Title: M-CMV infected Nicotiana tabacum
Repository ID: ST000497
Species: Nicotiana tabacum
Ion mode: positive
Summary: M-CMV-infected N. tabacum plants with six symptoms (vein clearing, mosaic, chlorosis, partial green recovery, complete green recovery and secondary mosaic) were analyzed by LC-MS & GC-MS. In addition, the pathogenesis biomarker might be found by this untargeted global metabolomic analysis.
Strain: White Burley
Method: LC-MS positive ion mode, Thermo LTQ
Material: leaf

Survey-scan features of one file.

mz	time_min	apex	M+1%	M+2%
157.1	2.19	2.1e4	-	-
263.9	2.19	1.4e4	-	-
318.3	2.20	1.8e4	-	-
324.2	2.20	1.7e4	-	-
374.2	2.21	2.3e4	-	-
423.5	2.21	2.2e4	37	-
177.1	2.21	2.1e4	-	-
300.4	2.22	7.5e4	-	-
599.6	2.22	3.8e4	-	-
158.1	2.22	3.3e4	-	-
483.4	2.22	2.4e4	40	-
231.1	2.22	1.5e4	-	-
307.3	2.23	6.8e4	22	-
303.4	2.23	3.5e4	-	-
483.2	2.23	2.5e4	39	-
334.2	2.23	2.4e4	-	-
353.2	2.23	1.9e4	-	-
330.1	2.23	1.8e4	-	-
322.4	2.23	1.7e4	-	-
244.2	2.23	1.7e4	-	-
339.0	2.23	1.6e4	-	-
438.4	2.24	5.0e4	-	-
450.0	2.24	4.5e4	20	-
439.3	2.24	4.4e4	-	-
455.3	2.24	2.3e4	-	-
440.4	2.24	2.2e4	-	-
245.1	2.24	1.7e4	-	-
248.2	2.24	1.7e4	-	-
306.2	2.24	5.6e4	-	-
323.1	2.24	2.2e4	-	-
370.1	2.24	1.7e4	-	-
340.3	2.24	1.7e4	-	-
482.5	2.24	1.5e4	-	-
232.1	2.25	7.0e4	23	-
579.2	2.25	6.4e4	33	-
441.1	2.25	3.4e4	30	-
516.1	2.25	3.0e4	-	-
518.0	2.25	1.9e4	-	-
490.1	2.25	1.8e4	43	-
488.2	2.25	5.9e4	36	-
515.2	2.25	3.2e4	-	-
487.3	2.25	2.5e4	-	-
891.2	2.25	2.3e4	-	-
517.5	2.25	2.0e4	-	-
751.4	2.25	1.8e4	-	-
372.2	2.25	1.7e4	-	-
681.2	2.25	1.6e4	-	-
639.5	2.25	1.4e4	-	-
417.3	2.26	5.8e4	-	-
367.3	2.26	2.0e4	-	-
82.3	2.26	1.5e4	-	-
414.1	2.27	8.1e4	29	-
208.4	2.27	6.6e4	-	-
486.7	2.27	3.3e4	-	-
413.2	2.27	3.0e4	-	-
294.0	2.27	4.2e4	-	-
746.2	2.27	1.8e4	38	-
227.1	2.28	4.0e4	-	-
385.4	2.28	2.5e4	-	-
284.1	2.30	6.7e4	23	-
298.1	2.30	5.7e4	30	-
342.2	2.30	2.0e4	-	-
289.2	2.30	1.8e4	-	-
478.2	2.30	1.6e4	36	-
697.3	2.30	2.9e4	40	-
192.1	2.30	2.0e4	-	-
252.1	2.30	1.8e4	-	-
366.3	2.30	1.5e4	-	-
256.2	2.31	6.1e4	-	-
308.2	2.31	2.5e4	-	-
450.2	2.31	1.5e4	-	-
442.2	2.32	6.0e4	28	-
236.1	2.32	3.6e4	-	-
235.3	2.32	2.3e4	-	-
502.6	2.32	2.1e4	-	-
281.1	2.32	2.0e4	-	-
351.3	2.33	4.9e4	30	-
441.8	2.33	4.5e4	-	-
252.9	2.33	3.8e4	-	-
442.8	2.33	2.7e4	-	-
456.3	2.33	2.0e4	-	-
882.8	2.33	1.9e4	-	-
362.2	2.33	2.0e4	-	-
264.0	2.33	1.6e4	-	-
528.1	2.33	1.5e4	-	-
550.4	2.34	4.1e4	28	-
336.2	2.34	1.8e4	-	-
202.9	2.35	5.1e4	-	-
619.5	2.35	1.9e4	53	-
342.1	2.35	4.9e4	21	-
599.5	2.35	2.6e4	34	-
408.0	2.35	2.3e4	40	-
312.1	2.35	2.3e4	-	-
386.3	2.35	2.0e4	-	-
347.3	2.35	1.5e4	-	-
358.1	2.35	1.5e4	-	-
392.2	2.36	3.0e4	-	-
697.3	2.37	7.3e4	32	11
293.2	2.37	1.5e4	-	-
323.3	2.38	7.8e4	18	13
176.1	2.38	5.4e4	-	-
623.0	2.38	1.9e4	34	23
324.0	2.38	1.7e4	-	-
80.2	2.38	1.6e4	-	-
441.0	2.38	1.5e4	-	-
231.2	2.38	5.7e4	-	-
85.0	2.38	2.7e4	-	-
144.1	2.38	2.0e4	-	-
334.8	2.38	2.0e4	-	-
518.6	2.38	1.9e4	33	-
450.2	2.39	2.7e4	26	-
218.1	2.39	2.0e4	-	-
223.1	2.40	1.4e4	-	-
190.1	2.40	7.2e4	-	-
152.1	2.40	6.6e4	-	-
174.2	2.41	7.3e4	19	-
619.5	2.41	2.6e4	37	-
422.3	2.41	2.2e4	-	-
744.1	2.41	1.5e4	-	-
328.2	2.41	1.5e4	-	-
441.7	2.42	5.3e4	-	-
353.1	2.42	4.2e4	29	-
340.3	2.42	3.2e4	21	-
446.1	2.42	2.0e4	-	-
284.2	2.42	2.0e4	-	-
260.1	2.42	1.7e4	-	-
345.3	2.42	1.6e4	-	-
250.1	2.42	1.4e4	-	-
416.2	2.43	7.2e4	30	-
442.2	2.43	4.1e4	23	-
221.0	2.43	2.5e4	-	-
421.3	2.43	1.7e4	-	-
268.0	2.43	1.7e4	-	-
519.1	2.43	1.5e4	-	-
509.3	2.44	3.1e4	25	22
503.4	2.44	3.0e4	-	-
504.1	2.44	5.8e4	25	-
162.1	2.44	2.2e4	-	-
258.2	2.44	1.7e4	-	-
375.2	2.45	1.4e4	-	-
583.8	2.46	4.2e4	27	-
389.6	2.46	4.0e4	-	-
172.1	2.46	2.2e4	-	-
292.5	2.46	4.3e4	-	-
597.8	2.46	3.4e4	-	-
430.1	2.46	2.2e4	25	-
376.5	2.46	1.6e4	-	-
324.9	2.46	1.6e4	-	-
429.3	2.46	1.5e4	-	-
558.2	2.46	1.5e4	43	-
731.1	2.48	6.8e4	38	-
193.1	2.48	6.7e4	-	-
649.3	2.48	2.8e4	58	23
439.2	2.48	2.4e4	-	-
648.3	2.48	2.2e4	-	-
546.7	2.48	2.1e4	34	19
457.2	2.48	1.9e4	-	-
724.4	2.48	1.6e4	-	-
455.0	2.48	1.4e4	-	-
581.7	2.49	3.7e4	46	-
296.0	2.49	3.4e4	-	-
310.3	2.49	3.0e4	-	-
183.1	2.49	2.3e4	-	-
297.1	2.49	1.6e4	-	-
242.2	2.49	1.6e4	-	-
272.1	2.49	1.5e4	-	-
295.0	2.49	7.4e4	-	-
333.3	2.49	2.0e4	-	-
157.1	2.49	1.8e4	-	-
262.3	2.50	2.9e4	-	-
330.2	2.50	2.1e4	-	-
416.3	2.50	1.8e4	-	-
496.4	2.51	3.6e4	-	-
497.4	2.51	2.1e4	46	-
466.2	2.51	1.7e4	42	-
106.9	2.51	1.5e4	-	-
482.5	2.51	3.2e4	-	-
275.9	2.52	7.1e4	-	-
392.1	2.52	6.0e4	24	-
145.1	2.52	3.7e4	-	-
244.2	2.52	2.1e4	-	-
740.0	2.52	2.1e4	-	-
348.2	2.52	1.6e4	-	-
249.1	2.52	1.5e4	-	-
534.4	2.52	1.4e4	45	-
146.0	2.53	3.7e4	-	-
353.2	2.53	2.6e4	-	-
113.1	2.53	1.8e4	-	-
584.3	2.53	1.6e4	-	-
372.0	2.54	8.2e4	-	-
280.1	2.54	6.7e4	30	-
370.1	2.54	6.3e4	-	-
371.2	2.54	5.0e4	-	-
201.0	2.54	4.9e4	-	-
105.1	2.54	4.6e4	-	-
355.1	2.54	3.7e4	-	-
356.1	2.54	3.1e4	-	-
377.2	2.54	1.7e4	-	-
299.6	2.54	1.7e4	-	-
413.2	2.54	6.3e4	23	-
309.3	2.54	3.3e4	-	-
583.8	2.54	2.7e4	33	-
470.4	2.54	1.9e4	-	-
390.5	2.54	1.8e4	-	-
314.2	2.54	1.6e4	-	-
385.2	2.55	1.8e4	39	-
400.0	2.55	1.5e4	-	-
354.2	2.56	4.0e4	-	-
174.1	2.56	2.6e4	-	-
464.2	2.56	2.2e4	-	-
653.7	2.56	1.7e4	-	-
316.3	2.57	3.9e4	-	-
433.3	2.57	3.6e4	-	-
258.3	2.57	2.7e4	-	-
232.1	2.57	2.2e4	-	-
509.6	2.57	2.1e4	-	-
230.1	2.57	1.8e4	-	-
226.2	2.57	1.6e4	-	-
303.5	2.58	2.4e4	-	-
540.5	2.59	2.0e4	-	-
355.2	2.61	6.0e4	31	-
234.1	2.61	3.9e4	-	-
240.2	2.61	3.6e4	27	-
252.1	2.61	3.2e4	-	-
365.2	2.61	2.7e4	-	-
215.0	2.61	2.6e4	-	-
256.3	2.61	2.0e4	-	-
377.3	2.61	1.8e4	-	-
235.2	2.61	1.7e4	-	-
214.0	2.62	6.2e4	-	-
219.1	2.62	4.4e4	-	-
179.1	2.62	4.1e4	-	-
501.2	2.62	4.0e4	-	-
213.1	2.62	3.0e4	-	-
251.0	2.62	2.4e4	-	-
288.1	2.62	2.2e4	-	-
324.5	2.62	2.1e4	-	-
229.0	2.62	1.8e4	-	-
257.2	2.62	1.7e4	-	-
237.1	2.62	1.6e4	-	-
245.3	2.62	1.5e4	-	-
472.5	2.62	1.4e4	-	-
500.6	2.62	7.5e4	-	-
516.7	2.62	5.8e4	38	-
409.4	2.62	4.8e4	-	-
225.1	2.62	4.0e4	-	-
631.2	2.62	3.1e4	37	-
486.1	2.62	1.9e4	44	-
725.3	2.62	1.8e4	33	-
522.7	2.62	1.8e4	-	-
301.2	2.63	3.1e4	-	-
221.2	2.63	2.8e4	-	-
461.3	2.63	2.5e4	-	-
140.1	2.63	1.7e4	-	-
532.4	2.63	1.6e4	-	-
454.8	2.63	1.5e4	-	-
284.0	2.64	5.1e4	-	-
300.0	2.64	4.8e4	-	-
421.3	2.64	4.6e4	-	-
290.8	2.64	3.8e4	-	-
211.3	2.64	3.5e4	-	-
449.2	2.64	2.4e4	-	-
285.1	2.64	2.3e4	-	-
468.8	2.64	2.0e4	-	-
388.1	2.64	1.9e4	-	-
348.1	2.64	1.8e4	33	-
654.2	2.64	1.7e4	45	-
545.1	2.64	1.7e4	-	-
265.1	2.64	1.5e4	-	-
338.1	2.64	5.6e4	34	-
190.2	2.64	5.4e4	-	-
363.3	2.64	3.5e4	-	-
98.9	2.64	3.2e4	-	-
428.2	2.64	2.9e4	44	-
557.2	2.64	2.8e4	-	-
357.4	2.64	2.5e4	-	-
364.3	2.64	2.4e4	-	-
436.9	2.64	2.3e4	-	-
558.2	2.64	2.2e4	-	-
426.1	2.64	1.9e4	-	-
447.1	2.64	1.9e4	-	-
271.2	2.64	1.8e4	-	-
576.3	2.64	1.7e4	-	-
559.0	2.64	1.7e4	-	-
740.0	2.64	1.7e4	-	-
382.2	2.64	1.6e4	-	-
270.0	2.64	1.5e4	-	-
560.1	2.64	1.4e4	-	-
324.2	2.65	7.4e4	22	-
352.0	2.65	7.0e4	-	-
354.0	2.65	6.5e4	-	-
329.4	2.65	4.9e4	34	-
374.4	2.65	4.3e4	-	-
286.5	2.65	3.7e4	-	-
439.4	2.65	3.7e4	-	-
433.3	2.65	2.2e4	-	-
427.3	2.65	1.8e4	-	-
335.3	2.65	1.7e4	-	-
443.1	2.65	1.7e4	-	-
482.4	2.65	1.5e4	-	-
579.4	2.65	1.5e4	-	-
508.2	2.65	1.4e4	-	-
376.2	2.66	6.9e4	-	-
470.5	2.66	5.8e4	31	-
480.1	2.66	4.2e4	31	-
438.8	2.66	2.7e4	-	-
373.3	2.66	2.6e4	-	-
434.3	2.66	2.5e4	-	-
448.1	2.66	2.3e4	-	-
517.3	2.66	2.1e4	-	-
259.1	2.66	1.9e4	-	-
594.2	2.66	1.7e4	-	-
487.3	2.66	1.6e4	-	-
614.6	2.66	1.6e4	-	-
577.2	2.66	1.6e4	-	-
457.7	2.66	1.6e4	-	-
257.9	2.66	6.1e4	-	-
591.1	2.66	5.7e4	30	-
453.2	2.66	4.7e4	41	-
574.3	2.66	4.5e4	-	-
346.9	2.66	4.4e4	-	-
596.7	2.66	4.3e4	-	-
575.2	2.66	4.0e4	-	-
573.2	2.66	4.0e4	-	-
217.0	2.66	3.7e4	-	-
628.4	2.66	3.6e4	53	20
216.2	2.66	3.4e4	-	-
609.2	2.66	3.4e4	62	-
456.7	2.66	2.8e4	-	-
422.2	2.66	2.6e4	-	-
381.4	2.66	2.4e4	-	-
515.4	2.66	2.2e4	-	-
244.1	2.66	2.2e4	-	-
413.3	2.66	2.1e4	-	-
620.8	2.66	2.0e4	-	-
485.1	2.66	1.8e4	-	-
593.2	2.66	1.8e4	-	-
110.1	2.66	1.6e4	-	-
318.2	2.67	4.6e4	27	24
608.2	2.67	3.7e4	-	-
607.3	2.67	2.7e4	-	-
725.7	2.67	2.3e4	-	-
493.4	2.67	1.6e4	-	-
150.1	2.68	7.2e4	-	-
206.1	2.68	5.6e4	-	-
497.2	2.68	4.4e4	-	-
245.1	2.68	2.5e4	-	-
389.3	2.68	2.4e4	-	-
469.3	2.68	1.7e4	-	-
423.2	2.68	1.7e4	-	-
501.6	2.68	1.5e4	-	-
506.9	2.68	1.4e4	-	-
316.0	2.68	2.9e4	-	-
569.5	2.68	2.8e4	-	-
302.1	2.68	2.2e4	-	-
567.5	2.68	2.2e4	-	-
548.2	2.68	1.9e4	-	-
536.2	2.69	7.8e4	33	-
266.2	2.69	1.8e4	-	-
379.6	2.69	1.6e4	-	-
516.4	2.70	3.4e4	-	-
191.1	2.70	2.3e4	-	-
333.2	2.70	7.8e4	-	-
499.0	2.70	3.5e4	-	-
725.3	2.70	2.7e4	35	-
407.2	2.70	2.0e4	-	-
533.2	2.70	1.7e4	-	-
357.5	2.71	6.6e4	-	-
334.3	2.71	5.9e4	-	-
210.0	2.71	3.2e4	-	-
336.3	2.71	2.3e4	-	-
532.8	2.71	2.1e4	26	-
713.6	2.71	2.1e4	64	-
108.0	2.71	1.8e4	-	-
348.3	2.72	3.7e4	25	-
465.3	2.73	2.9e4	37	22
457.4	2.73	2.2e4	-	-
213.1	2.73	1.7e4	-	-
236.1	2.73	1.7e4	-	-
195.2	2.73	5.5e4	-	-
484.0	2.73	4.7e4	-	-
414.4	2.73	3.7e4	-	-
838.6	2.73	3.2e4	40	-
234.0	2.73	2.8e4	-	-
235.2	2.73	2.4e4	-	-
419.4	2.73	2.3e4	-	-
403.2	2.73	2.2e4	-	-
306.1	2.73	1.8e4	-	-
460.2	2.73	1.8e4	-	-
246.1	2.73	1.7e4	-	-
541.2	2.73	1.7e4	40	-
162.1	2.74	1.9e4	-	-
557.4	2.74	1.6e4	-	-
494.3	2.75	3.1e4	-	-
286.4	2.75	2.7e4	-	-
209.2	2.75	1.7e4	-	-
326.2	2.75	1.4e4	-	-
499.4	2.75	6.4e4	-	-
190.1	2.75	3.4e4	-	-
468.4	2.75	2.4e4	-	-
